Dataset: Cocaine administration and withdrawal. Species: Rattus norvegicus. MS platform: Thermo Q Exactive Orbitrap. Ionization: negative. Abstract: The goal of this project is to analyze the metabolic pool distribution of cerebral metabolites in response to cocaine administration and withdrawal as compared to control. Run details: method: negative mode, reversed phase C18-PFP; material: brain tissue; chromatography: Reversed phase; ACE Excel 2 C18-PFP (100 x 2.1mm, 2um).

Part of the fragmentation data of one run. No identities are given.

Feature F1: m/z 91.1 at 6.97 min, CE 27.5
m/e | height
:--- | :---
90.9 | 100
88.9 | 4
70.9 | 5
58.9 | 5

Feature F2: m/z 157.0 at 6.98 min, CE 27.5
m/e | height
:--- | :---
157.1 | 100
139.0 | 5
138.4 | 2
128.8 | 2
113.1 | 7
112.3 | 2
110.8 | 1
99.0 | 1
58.2 | 1

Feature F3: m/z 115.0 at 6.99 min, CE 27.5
m/e | height
:--- | :---
114.9 | 100
96.9 | 2
87.0 | 1
71.1 | 1

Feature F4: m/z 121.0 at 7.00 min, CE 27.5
m/e | height
:--- | :---
120.9 | 100
76.9 | 2

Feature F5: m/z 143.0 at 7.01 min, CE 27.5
m/e | height
:--- | :---
143.2 | 100
125.0 | 3
123.9 | 1
114.2 | 1
112.9 | 1
99.0 | 2
98.2 | 1
87.1 | 1
86.0 | 1

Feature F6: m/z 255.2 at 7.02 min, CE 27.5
m/e | height
:--- | :---
254.9 | 46
246.9 | 9
245.5 | 11
238.1 | 11
237.0 | 100
235.9 | 20
212.1 | 5
211.1 | 17
195.0 | 4
161.7 | 6

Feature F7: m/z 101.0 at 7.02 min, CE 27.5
m/e | height
:--- | :---
101.0 | 100
57.0 | 2

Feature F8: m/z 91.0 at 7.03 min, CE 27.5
m/e | height
:--- | :---
91.0 | 100
89.0 | 2
71.0 | 4
59.0 | 2

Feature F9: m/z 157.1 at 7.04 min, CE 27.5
m/e | height
:--- | :---
157.1 | 100
139.2 | 3
137.9 | 1
129.0 | 1
114.0 | 1
113.1 | 6
100.9 | 2
99.1 | 1
97.0 | 1
95.1 | 1

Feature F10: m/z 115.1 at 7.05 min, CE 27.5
m/e | height
:--- | :---
114.9 | 100
97.0 | 1
71.0 | 1

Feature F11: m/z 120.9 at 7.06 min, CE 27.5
m/e | height
:--- | :---
121.0 | 100
77.0 | 3

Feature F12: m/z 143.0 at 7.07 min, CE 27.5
m/e | height
:--- | :---
143.0 | 100
141.1 | 1
124.9 | 3
115.1 | 1
113.9 | 1
101.0 | 1
99.0 | 5
87.1 | 1
81.1 | 1

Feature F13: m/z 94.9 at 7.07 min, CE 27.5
m/e | height
:--- | :---
94.9 | 100
94.1 | 6

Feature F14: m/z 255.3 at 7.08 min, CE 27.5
m/e | height
:--- | :---
255.0 | 37
247.0 | 16
246.2 | 26
238.0 | 17
237.0 | 100
236.1 | 21
234.2 | 4
210.8 | 15
194.9 | 5
192.2 | 4

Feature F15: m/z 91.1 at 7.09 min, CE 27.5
m/e | height
:--- | :---
91.0 | 100
89.1 | 2
71.0 | 6
58.9 | 4

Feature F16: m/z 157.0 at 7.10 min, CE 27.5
m/e | height
:--- | :---
157.0 | 100
139.0 | 6
137.9 | 1
129.0 | 1
113.1 | 6
112.1 | 1
110.8 | 1
95.1 | 1
84.9 | 1

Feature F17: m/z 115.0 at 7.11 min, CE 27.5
m/e | height
:--- | :---
114.9 | 100
97.0 | 3
86.0 | 1
70.7 | 3

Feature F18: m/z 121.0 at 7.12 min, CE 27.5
m/e | height
:--- | :---
120.9 | 100
77.0 | 4

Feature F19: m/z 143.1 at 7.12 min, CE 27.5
m/e | height
:--- | :---
143.1 | 100
125.0 | 7
115.0 | 1
114.0 | 1
113.0 | 1
101.0 | 1
99.0 | 4
98.0 | 1
96.9 | 1
72.9 | 1

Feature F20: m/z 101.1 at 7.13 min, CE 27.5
m/e | height
:--- | :---
100.9 | 100
56.9 | 2

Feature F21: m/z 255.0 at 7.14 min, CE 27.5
m/e | height
:--- | :---
254.8 | 15
247.0 | 4
246.1 | 40
239.0 | 4
237.7 | 10
236.9 | 100
235.2 | 4
232.6 | 4
210.8 | 12
193.2 | 7

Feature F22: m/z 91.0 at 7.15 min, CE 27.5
m/e | height
:--- | :---
91.0 | 100
89.2 | 3
70.8 | 4
59.1 | 3

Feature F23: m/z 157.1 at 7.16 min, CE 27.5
m/e | height
:--- | :---
157.0 | 100
139.2 | 6
138.1 | 1
114.0 | 1
113.0 | 8

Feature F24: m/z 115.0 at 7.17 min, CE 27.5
m/e | height
:--- | :---
114.9 | 100
70.9 | 1

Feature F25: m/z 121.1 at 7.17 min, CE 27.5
m/e | height
:--- | :---
120.9 | 100
93.0 | 2
76.9 | 4

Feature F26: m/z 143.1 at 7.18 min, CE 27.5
m/e | height
:--- | :---
143.0 | 100
125.1 | 5
115.0 | 2
113.0 | 2
99.0 | 3

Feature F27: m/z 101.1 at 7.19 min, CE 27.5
m/e | height
:--- | :---
100.9 | 100
57.1 | 1

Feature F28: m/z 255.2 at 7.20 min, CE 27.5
m/e | height
:--- | :---
255.2 | 23
247.1 | 19
246.2 | 13
239.2 | 4
237.9 | 13
237.0 | 100
236.3 | 18
234.0 | 6
233.0 | 6
106.9 | 2

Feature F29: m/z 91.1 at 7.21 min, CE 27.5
m/e | height
:--- | :---
91.0 | 100
88.9 | 3
70.9 | 6
59.0 | 4

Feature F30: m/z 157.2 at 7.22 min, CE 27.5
m/e | height
:--- | :---
157.0 | 100
139.0 | 8
138.3 | 1
127.1 | 1
114.1 | 2
113.1 | 4
111.0 | 2
101.1 | 2
99.1 | 1
94.9 | 1
